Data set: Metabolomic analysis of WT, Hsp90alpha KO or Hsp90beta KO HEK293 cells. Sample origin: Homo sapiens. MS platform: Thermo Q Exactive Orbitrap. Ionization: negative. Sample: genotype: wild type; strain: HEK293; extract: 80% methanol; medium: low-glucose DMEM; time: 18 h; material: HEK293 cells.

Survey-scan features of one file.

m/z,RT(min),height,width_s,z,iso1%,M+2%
478.090,11.85,1.1e5,7,-,-,-
307.054,11.85,9.2e4,10,-,-,-
415.056,11.85,7.4e4,7,-,-,-
611.149,11.85,7.4e4,16,-,-,-
161.036,11.85,6.7e4,26,-,-,-
159.103,11.85,6.5e4,12,-,-,-
483.122,11.85,6.2e4,6,-,-,-
120.012,11.85,6.0e4,10,-,-,-
271.993,11.85,5.8e4,5,-,-,-
360.070,11.85,5.3e4,7,-,-,-
234.158,11.85,5.0e4,23,-,-,-
256.019,11.85,4.6e4,6,-,-,-
140.994,11.85,4.6e4,22,-,-,-
304.044,11.85,4.4e4,5,-,-,-
114.003,11.85,3.1e4,20,-,-,-
346.030,11.87,3.2e5,8,-,-,-
349.040,11.87,2.6e5,8,-,-,-
454.078,11.87,2.1e5,7,-,-,-
164.072,11.87,1.6e5,118,-,-,-
134.028,11.87,1.4e5,11,-,-,-
222.058,11.87,1.3e5,12,-,-,-
156.066,11.87,1.3e5,61,-,-,-
343.020,11.87,1.1e5,7,-,-,-
234.029,11.87,7.5e4,11,-,-,-
407.034,11.87,6.4e4,5,-,-,-
267.987,11.87,4.4e4,6,-,-,-
260.125,11.87,4.4e4,6,-,-,-
167.010,11.87,4.4e4,16,-,-,-
253.050,11.89,3.4e5,11,-,-,-
517.112,11.89,2.0e5,14,-,-,-
337.001,11.89,1.4e5,13,-,-,-
221.051,11.89,1.2e5,11,-,-,-
229.012,11.89,1.1e5,18,-,-,-
341.177,11.89,1.0e5,13,-,-,-
406.032,11.89,9.4e4,16,-,-,-
150.002,11.89,7.8e4,29,-,-,-
176.021,11.89,5.9e4,11,-,-,-
335.157,11.89,5.4e4,8,-,-,-
274.141,11.89,5.3e4,8,-,-,-
248.009,11.89,4.9e4,16,-,-,-
